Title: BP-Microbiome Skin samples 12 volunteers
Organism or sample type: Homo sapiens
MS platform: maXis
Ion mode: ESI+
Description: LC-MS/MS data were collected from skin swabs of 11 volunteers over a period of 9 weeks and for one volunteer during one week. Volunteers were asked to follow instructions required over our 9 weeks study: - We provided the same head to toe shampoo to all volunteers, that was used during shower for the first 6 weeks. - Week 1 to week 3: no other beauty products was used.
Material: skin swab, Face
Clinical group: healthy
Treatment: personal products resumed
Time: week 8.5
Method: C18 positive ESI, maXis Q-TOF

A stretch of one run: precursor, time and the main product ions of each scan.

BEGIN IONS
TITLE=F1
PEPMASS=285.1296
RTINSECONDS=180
81.070 22
83.011 14
127.074 21
167.066 28
196.075 21
235.062 16
247.227 16
249.185 15
251.131 17
267.019 19
267.146 22
268.157 8
285.130 100
END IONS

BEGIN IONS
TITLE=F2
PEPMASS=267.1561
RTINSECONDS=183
85.103 4
91.002 8
97.078 11
120.080 10
124.158 11
125.099 9
141.093 11
141.168 10
169.118 10
182.793 8
187.074 16
191.217 5
192.073 8
205.155 4
209.121 7
215.160 6
231.098 7
233.146 11
245.053 7
245.106 10
249.117 10
249.150 6
251.150 6
251.178 7
251.235 6
253.072 7
260.058 7
267.155 100
END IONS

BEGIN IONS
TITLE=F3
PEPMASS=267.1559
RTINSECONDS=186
85.101 9
121.030 8
127.072 10
140.042 8
167.954 10
175.118 9
177.092 8
189.131 8
190.117 12
191.072 9
197.037 9
211.124 8
221.153 4
228.086 9
231.062 11
233.097 9
249.114 10
249.998 7
251.118 7
251.169 9
267.157 100
END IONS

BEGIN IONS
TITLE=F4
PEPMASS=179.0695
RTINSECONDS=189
91.052 16
97.967 16
119.049 19
137.058 18
147.047 14
161.055 20
161.098 11
162.063 40
163.092 16
166.055 16
168.065 22
179.068 100
END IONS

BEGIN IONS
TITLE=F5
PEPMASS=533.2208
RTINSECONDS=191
106.074 6
137.100 9
163.072 7
169.079 6
179.018 7
179.074 6
181.048 7
193.163 6
199.073 9
206.142 7
225.043 6
258.081 6
263.074 6
264.104 8
273.188 7
283.080 7
295.126 6
308.048 7
316.075 6
337.188 10
351.124 7
353.026 7
395.217 7
485.236 7
509.247 7
530.330 7
531.597 8
533.219 100
END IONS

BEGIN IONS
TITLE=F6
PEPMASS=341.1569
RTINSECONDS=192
110.031 22
119.885 13
127.079 18
163.073 26
163.088 22
166.091 17
167.056 13
177.111 21
181.051 26
181.083 16
184.102 12
199.059 20
213.052 19
223.103 18
224.099 17
225.112 12
227.162 12
235.114 21
245.066 17
265.080 14
281.127 17
289.187 14
296.056 12
305.141 12
309.109 12
313.054 13
323.184 13
341.158 100
END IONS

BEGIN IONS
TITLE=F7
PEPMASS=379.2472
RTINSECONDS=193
90.060 7
102.063 5
107.084 11
111.071 5
115.052 8
125.096 21
132.897 6
133.084 15
168.109 5
171.101 44
171.869 6
172.107 8
177.113 12
188.099 6
189.112 100
190.113 17
199.124 5
217.110 5
221.140 16
243.151 6
265.170 7
296.686 7
305.235 5
339.722 5
362.223 7
362.721 12
370.736 10
373.210 7
END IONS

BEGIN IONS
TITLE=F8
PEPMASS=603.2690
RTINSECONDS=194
133.087 56
209.088 61
212.182 70
226.082 57
227.061 54
245.066 48
249.037 57
255.088 93
259.097 52
263.087 70
273.151 66
281.094 58
332.176 63
339.180 57
340.184 69
367.199 59
368.220 53
375.088 63
401.212 47
415.163 100
427.232 53
433.186 74
439.169 53
535.139 59
549.262 49
561.098 57
601.198 56
601.395 55
END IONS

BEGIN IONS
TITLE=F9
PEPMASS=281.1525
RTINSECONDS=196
91.059 39
107.050 51
109.068 21
131.079 19
133.068 47
143.067 33
147.077 85
152.078 47
159.093 53
167.074 52
177.847 18
183.100 49
184.985 26
185.050 36
187.108 43
191.113 24
205.150 38
224.131 31
245.106 16
247.133 26
261.046 42
261.088 37
263.167 34
264.142 45
268.095 60
269.079 42
274.760 16
281.155 100
END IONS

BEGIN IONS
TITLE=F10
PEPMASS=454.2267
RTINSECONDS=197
111.047 40
133.094 43
159.090 42
167.071 55
173.060 35
173.079 100
174.047 38
203.082 38
211.149 35
217.139 35
218.107 38
227.219 41
230.760 60
236.069 37
239.087 42
247.112 55
251.128 35
291.144 99
292.159 56
307.186 36
309.130 36
331.126 36
331.846 45
416.189 40
419.189 99
435.768 41
445.218 39
452.218 44
END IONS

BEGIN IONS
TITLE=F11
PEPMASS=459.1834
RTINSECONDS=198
133.068 51
167.084 29
171.109 43
189.074 32
202.010 35
213.017 31
219.133 49
220.935 28
239.112 33
239.164 28
245.150 30
259.837 42
272.137 37
281.144 40
297.152 40
298.153 45
319.119 37
323.180 40
351.124 29
379.068 35
401.200 32
415.229 29
426.226 39
436.204 43
436.714 38
443.316 31
457.242 32
459.184 100
END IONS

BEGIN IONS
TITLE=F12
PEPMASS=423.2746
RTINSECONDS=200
109.068 30
133.084 73
144.082 39
155.096 38
177.113 61
188.112 76
203.113 32
208.130 86
210.117 36
221.139 100
244.155 39
251.093 32
254.146 35
265.161 30
298.170 33
317.700 41
323.076 37
340.221 33
370.738 42
398.167 32
406.245 41
406.745 63
414.760 38
415.286 37
415.784 38
417.234 39
417.785 33
421.223 38
END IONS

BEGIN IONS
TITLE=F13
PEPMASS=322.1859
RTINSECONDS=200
97.066 100
97.102 71
98.867 70
145.105 80
156.073 59
173.044 70
181.043 58
181.093 63
200.118 93
211.077 79
222.012 58
224.233 55
227.118 53
239.103 99
241.133 47
260.122 47
289.150 54
298.857 66
305.158 74
316.061 74
320.153 75
END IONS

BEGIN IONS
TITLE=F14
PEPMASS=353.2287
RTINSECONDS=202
133.091 18
136.071 16
140.068 21
163.140 21
181.088 14
201.132 17
209.112 19
211.048 12
219.106 12
223.088 11
263.155 11
282.091 14
293.030 16
313.202 17
318.285 8
319.041 14
319.200 14
322.926 10
329.039 11
330.158 8
331.257 9
332.216 11
335.227 13
337.191 15
339.144 18
351.171 15
351.213 24
353.230 100
END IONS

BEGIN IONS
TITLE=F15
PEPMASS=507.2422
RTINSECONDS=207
111.046 100
131.049 45
155.071 69
173.080 48
181.045 99
217.107 75
217.139 40
225.091 43
227.126 45
251.087 39
256.127 53
286.132 48
295.126 42
301.109 67
323.144 47
337.111 50
369.079 41
389.178 46
396.111 44
421.201 48
433.213 39
441.212 46
455.227 51
463.112 47
479.168 44
490.262 54
500.796 58
507.242 68
END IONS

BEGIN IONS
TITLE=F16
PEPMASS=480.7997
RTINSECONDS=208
89.059 100
124.082 46
134.086 35
175.101 42
177.115 56
178.123 45
179.074 36
192.076 36
199.146 40
221.135 35
223.091 34
229.045 37
249.156 39
257.162 31
265.161 81
282.916 32
287.179 47
289.119 31
293.213 34
318.196 31
328.689 38
350.163 35
371.224 35
418.252 35
420.133 36
450.249 38
473.791 40
478.280 36
END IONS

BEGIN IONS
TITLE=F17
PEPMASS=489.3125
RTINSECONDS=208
89.063 32
133.086 100
144.074 35
177.111 31
188.105 31
194.087 36
208.139 32
210.120 32
215.091 34
217.104 30
221.136 57
222.142 32
223.094 32
240.106 31
243.156 30
287.148 30
301.085 30
332.125 38
369.262 30
370.738 30
378.039 30
398.715 34
417.277 31
472.779 36
480.808 55
481.305 36
483.271 34
489.310 41
END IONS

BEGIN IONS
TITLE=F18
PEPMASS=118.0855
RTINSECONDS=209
102.055 17
118.086 100
END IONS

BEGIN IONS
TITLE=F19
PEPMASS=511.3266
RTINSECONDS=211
97.060 22
111.070 26
125.123 35
133.085 100
137.061 25
145.047 22
146.088 28
151.043 22
177.112 32
192.038 24
201.135 21
230.153 27
242.053 21
243.118 22
243.146 45
268.050 21
285.128 25
287.135 27
297.104 26
360.192 21
411.148 24
450.270 21
453.168 21
494.297 29
497.331 25
502.812 66
503.313 24
503.802 38
END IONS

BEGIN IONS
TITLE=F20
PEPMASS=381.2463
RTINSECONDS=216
82.969 56
85.064 43
89.061 51
103.035 40
103.075 100
129.089 36
130.059 46
133.087 54
134.095 46
147.104 76
148.109 43
177.113 35
180.134 42
184.069 40
184.105 38
191.061 35
191.157 43
209.118 54
225.129 37
235.153 37
251.206 40
267.120 43
277.939 54
290.211 40
298.119 36
359.257 37
373.207 48
379.206 64
END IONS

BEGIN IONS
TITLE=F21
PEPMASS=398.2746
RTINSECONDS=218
93.037 17
98.966 21
103.075 31
104.077 16
123.081 17
129.089 28
133.086 16
147.104 22
151.038 16
166.091 16
175.072 14
181.104 15
203.028 14
243.146 15
250.218 14
259.094 13
287.176 13
297.131 14
299.239 20
311.207 13
338.149 18
347.179 17
369.140 13
377.093 13
377.436 15
381.324 16
396.210 14
398.278 100
END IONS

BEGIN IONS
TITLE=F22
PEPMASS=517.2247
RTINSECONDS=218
123.079 23
127.077 23
133.088 25
137.057 20
159.116 28
177.113 37
235.126 22
239.109 19
242.050 23
245.138 22
261.104 18
262.133 19
271.194 24
277.135 21
287.685 20
291.121 21
306.160 21
333.202 20
353.179 23
373.119 21
383.108 18
394.211 21
404.176 21
411.269 22
461.247 21
485.310 18
514.171 20
517.222 100
END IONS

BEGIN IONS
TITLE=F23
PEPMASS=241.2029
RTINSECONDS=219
97.060 24
99.003 23
123.117 21
157.997 19
161.098 14
163.112 24
165.135 18
195.063 16
195.136 18
211.150 25
217.060 19
229.075 25
241.203 100
END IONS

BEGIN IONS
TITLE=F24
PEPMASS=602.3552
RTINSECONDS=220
89.058 68
102.069 63
133.089 53
134.086 61
181.051 61
189.079 55
206.093 67
210.108 51
221.140 96
230.150 62
239.149 55
262.127 67
263.142 53
276.166 62
297.152 51
309.081 56
353.045 56
359.152 81
443.014 57
444.182 57
469.143 56
517.092 51
532.127 59
590.864 99
592.226 58
599.366 84
599.412 55
602.364 100
END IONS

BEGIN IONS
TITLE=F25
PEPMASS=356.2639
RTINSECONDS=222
87.047 15
103.076 13
117.089 11
118.091 14
131.106 58
135.099 15
138.063 15
139.067 11
148.104 13
167.102 14
175.131 22
185.136 12
191.133 17
222.000 14
225.147 12
240.019 11
263.067 13
263.184 12
274.098 12
297.179 16
297.213 13
298.187 13
317.115 15
335.183 14
339.230 19
340.243 13
341.189 11
356.265 100
END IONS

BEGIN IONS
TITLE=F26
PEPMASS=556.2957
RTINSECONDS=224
119.059 46
140.077 55
156.076 50
161.060 48
173.078 50
181.048 48
184.091 62
207.062 100
217.108 82
233.122 49
241.080 57
243.035 52
254.111 51
262.140 47
274.016 60
274.988 51
324.174 52
325.113 46
359.129 56
369.667 63
389.182 56
433.197 84
433.213 58
434.215 49
485.139 50
530.202 53
538.294 50
554.353 70
END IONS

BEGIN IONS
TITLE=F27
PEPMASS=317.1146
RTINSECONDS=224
97.066 43
99.045 52
107.050 47
122.073 38
131.069 36
137.096 61
137.925 48
149.056 38
149.102 43
150.060 35
153.095 61
163.059 35
163.112 35
177.013 35
185.036 37
206.145 49
237.023 37
238.077 56
282.208 36
283.171 42
298.211 37
299.142 36
299.201 35
299.259 47
301.150 38
301.206 51
301.230 40
317.113 100
END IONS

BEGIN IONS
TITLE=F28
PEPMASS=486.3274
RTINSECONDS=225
89.061 4
98.985 4
101.059 4
103.074 14
104.077 5
122.084 4
129.110 7
130.097 5
132.027 4
133.087 4
147.102 19
147.128 5
165.109 4
173.115 10
177.112 7
191.003 4
191.125 5
253.177 4
283.180 4
317.101 4
324.096 4
363.918 4
414.314 4
425.287 5
469.339 4
470.303 8
483.215 4
486.327 100
END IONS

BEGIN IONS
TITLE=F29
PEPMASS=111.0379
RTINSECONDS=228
86.999 15
88.023 97
88.077 11
99.012 86
100.028 100
END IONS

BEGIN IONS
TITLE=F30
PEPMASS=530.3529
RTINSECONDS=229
89.063 3
91.909 3
103.075 11
117.089 5
125.092 3
129.093 6
130.094 6
133.086 8
147.102 7
153.053 3
155.074 3
159.092 3
167.073 3
173.116 3
177.110 3
179.124 3
191.127 6
205.148 3
221.138 3
223.174 3
265.142 3
271.121 3
296.111 3
482.690 3
513.320 4
513.432 3
519.001 3
530.354 100
END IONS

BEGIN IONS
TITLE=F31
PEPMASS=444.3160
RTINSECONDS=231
87.041 8
87.082 11
89.059 13
103.074 10
104.079 11
107.071 11
143.105 18
147.106 13
148.104 10
167.064 9
175.135 16
221.121 9
245.112 9
261.091 8
270.091 8
281.173 9
312.136 11
331.217 9
375.246 12
385.239 9
393.196 8
400.197 8
407.239 8
411.268 8
427.234 8
427.294 17
430.290 11
444.318 100
END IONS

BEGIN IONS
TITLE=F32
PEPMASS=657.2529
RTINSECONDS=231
121.096 34
157.066 41
175.077 37
176.088 52
181.047 100
184.071 46
195.066 38
225.081 44
235.100 39
253.192 62
261.133 40
272.173 39
275.126 36
278.118 35
302.124 39
307.092 40
353.190 43
356.208 38
366.190 35
383.244 50
389.198 47
401.148 42
408.110 37
433.143 41
522.267 35
558.346 46
649.238 35
654.320 36
END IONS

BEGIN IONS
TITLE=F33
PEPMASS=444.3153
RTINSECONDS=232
89.073 9
102.069 12
102.862 9
103.077 17
114.088 8
115.075 8
117.091 9
121.109 10
131.065 10
131.108 15
133.082 11
143.106 12
147.103 23
161.122 9
171.065 8
175.135 9
241.154 9
245.140 8
265.161 9
317.161 9
333.209 8
385.239 9
393.330 11
394.273 8
425.307 9
427.293 25
428.293 9
444.317 100
END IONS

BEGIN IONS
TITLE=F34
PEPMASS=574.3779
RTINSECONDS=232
101.057 9
103.074 17
104.079 18
107.047 8
113.063 10
129.093 14
133.092 14
147.101 15
163.036 8
173.112 11
173.137 11
188.069 8
189.098 10
191.128 8
219.130 10
227.132 9
278.026 8
293.162 8
319.822 8
332.111 10
335.288 8
360.151 9
362.096 8
383.228 8
520.224 10
540.510 12
557.349 10
574.378 100
END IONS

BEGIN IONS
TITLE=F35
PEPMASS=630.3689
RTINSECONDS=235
133.084 32
135.041 18
137.060 33
139.076 15
155.070 18
161.060 16
161.077 16
175.077 21
179.062 17
181.047 27
189.123 17
209.081 38
210.081 24
217.109 39
261.131 60
265.145 16
267.162 15
290.127 17
305.155 45
341.094 16
381.087 16
417.153 17
431.111 17
437.242 18
455.219 17
613.344 28
628.365 20
630.363 100
END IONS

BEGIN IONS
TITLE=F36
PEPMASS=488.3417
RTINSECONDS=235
103.074 37
117.093 15
123.084 16
131.103 15
133.086 21
147.101 29
159.120 12
175.095 14
175.135 12
188.973 14
189.107 12
204.035 12
231.062 15
282.104 12
295.041 14
321.046 12
329.962 15
343.094 12
392.235 13
408.966 16
429.235 13
435.315 12
453.284 11
469.788 11
471.220 11
471.310 28
484.732 11
488.344 100
END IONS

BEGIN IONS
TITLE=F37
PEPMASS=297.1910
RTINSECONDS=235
99.080 64
103.073 54
105.030 71
107.045 44
123.114 75
141.088 53
147.100 55
167.069 41
193.122 64
196.122 68
197.081 60
200.949 57
218.122 59
219.074 48
223.072 67
227.093 36
230.096 34
235.108 75
241.099 47
241.148 71
243.168 57
250.096 68
253.167 61
263.203 53
276.100 100
279.134 38
279.233 55
281.200 46
END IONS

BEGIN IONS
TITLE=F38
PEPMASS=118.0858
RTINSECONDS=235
100.024 18
118.084 100
END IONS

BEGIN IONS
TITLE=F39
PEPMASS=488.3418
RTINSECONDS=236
89.058 20
127.117 18
133.091 21
147.100 23
155.104 25
167.038 26
175.137 19
181.120 18
218.997 21
226.058 26
227.149 26
235.077 23
244.158 19
267.116 21
274.236 21
314.145 19
331.112 24
339.176 25
348.695 25
368.167 24
380.168 22
431.281 22
441.718 23
451.295 18
452.237 24
485.156 19
485.235 21
488.341 100
END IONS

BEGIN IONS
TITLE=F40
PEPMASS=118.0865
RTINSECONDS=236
98.967 17
118.086 100
END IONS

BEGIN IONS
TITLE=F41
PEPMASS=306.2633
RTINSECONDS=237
117.093 21
117.147 2
127.070 25
148.072 23
157.116 18
224.125 10
233.191 20
258.880 11
271.128 18
274.737 6
289.281 9
294.031 24
295.188 20
301.102 11
304.190 11
306.266 100
END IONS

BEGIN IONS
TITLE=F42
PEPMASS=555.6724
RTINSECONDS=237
89.061 53
129.065 47
131.049 44
133.086 100
143.069 52
165.093 48
173.073 57
175.100 46
177.111 64
181.066 58
181.117 46
187.075 56
197.090 49
199.099 50
199.118 50
215.125 47
221.138 70
239.059 44
243.159 67
278.102 42
286.172 57
340.132 85
345.122 44
365.140 52
426.066 46
509.274 56
541.328 49
553.014 44
END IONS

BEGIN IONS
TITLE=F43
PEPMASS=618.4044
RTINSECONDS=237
103.078 25
117.093 22
147.101 27
153.088 22
167.069 23
171.104 26
241.108 21
258.135 23
275.152 30
301.171 31
307.950 23
313.215 22
316.178 23
339.125 32
353.198 27
357.131 24
363.088 23
382.256 22
387.106 28
395.225 37
409.134 27
497.752 21
506.805 24
508.148 28
512.140 22
526.213 27
583.352 23
618.403 100
END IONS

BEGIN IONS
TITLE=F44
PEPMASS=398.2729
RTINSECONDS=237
103.075 56
103.091 17
107.079 11
117.977 9
134.091 13
147.100 41
148.101 11
149.102 14
159.080 10
167.069 10
174.097 13
175.113 13
191.128 24
193.147 15
245.159 9
248.153 10
295.198 13
323.208 12
323.233 9
337.271 8
339.268 11
340.121 13
360.181 10
363.251 8
366.224 11
377.123 10
381.246 11
398.274 100
END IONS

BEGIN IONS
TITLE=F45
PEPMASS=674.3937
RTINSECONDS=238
83.050 25
89.060 24
97.064 21
130.095 23
133.089 24
177.052 21
181.082 23
183.027 30
191.107 25
219.133 29
251.086 25
261.135 35
274.154 22
287.125 33
292.050 30
305.167 30
349.171 25
356.144 29
400.073 23
431.136 22
434.150 23
451.333 23
463.176 22
481.287 22
499.278 22
569.193 22
661.390 22
674.388 100
END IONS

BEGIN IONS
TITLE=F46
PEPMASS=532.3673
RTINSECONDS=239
103.075 16
118.095 14
131.106 16
133.087 18
143.105 19
151.045 16
175.103 17
203.105 14
209.098 13
245.134 18
253.142 20
253.164 15
265.164 20
268.160 15
279.193 22
321.189 19
329.125 16
332.165 16
346.135 14
397.073 13
423.030 14
428.235 14
439.198 15
511.249 14
513.373 21
515.358 16
516.336 15
532.367 100
END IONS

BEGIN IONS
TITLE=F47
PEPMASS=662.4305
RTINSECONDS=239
79.052 10
85.064 17
103.074 18
104.082 14
115.075 12
117.095 12
133.087 10
140.065 11
145.105 11
147.101 10
150.101 10
159.103 14
173.119 11
178.107 10
187.070 12
209.079 12
263.090 13
323.208 11
385.114 13
405.223 10
417.171 11
429.276 13
467.211 11
551.173 10
567.364 12
629.284 11
646.419 12
662.431 100
END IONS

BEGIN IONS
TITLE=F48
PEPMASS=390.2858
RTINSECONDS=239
89.059 50
105.081 44
121.098 45
133.087 41
137.054 100
141.093 47
149.016 57
150.026 52
163.148 41
169.126 41
171.942 60
177.116 45
200.121 47
209.075 52
217.107 47
218.142 45
227.135 41
231.056 43
231.122 52
260.154 45
279.238 47
329.208 60
346.997 51
354.265 99
357.699 52
374.206 48
388.273 63
390.285 41
END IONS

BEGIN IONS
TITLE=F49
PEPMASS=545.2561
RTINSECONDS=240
125.096 6
139.048 5
147.099 7
153.095 5
164.022 5
177.134 6
188.105 12
189.090 6
193.058 5
193.119 4
199.152 7
209.149 5
249.144 5
265.164 6
268.167 6
285.215 5
290.073 5
308.997 5
386.477 7
417.147 5
455.651 6
465.146 6
498.182 6
500.127 6
507.248 5
543.291 5
543.332 5
545.255 100
END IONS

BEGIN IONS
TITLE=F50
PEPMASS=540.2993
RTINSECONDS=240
111.043 55
131.858 49
133.027 41
139.051 38
155.072 38
173.081 39
217.106 60
223.097 74
261.129 78
301.102 50
307.171 44
315.076 38
338.170 42
344.115 41
355.102 38
381.137 38
389.186 39
409.138 38
425.229 40
433.194 58
435.253 40
505.272 95
507.270 41
507.498 100
525.397 45
538.201 39
538.337 52
540.295 44
END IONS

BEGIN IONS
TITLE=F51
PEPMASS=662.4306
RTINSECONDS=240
130.095 43
149.062 56
156.981 62
161.118 46
167.092 43
168.075 41
176.883 59
177.095 52
209.077 100
225.112 49
225.165 38
237.090 40
271.046 41
271.085 41
288.123 40
317.094 40
340.973 42
342.211 42
369.148 46
409.247 47
413.242 38
433.227 43
453.320 53
458.163 52
491.161 41
558.248 45
627.301 46
662.429 50
END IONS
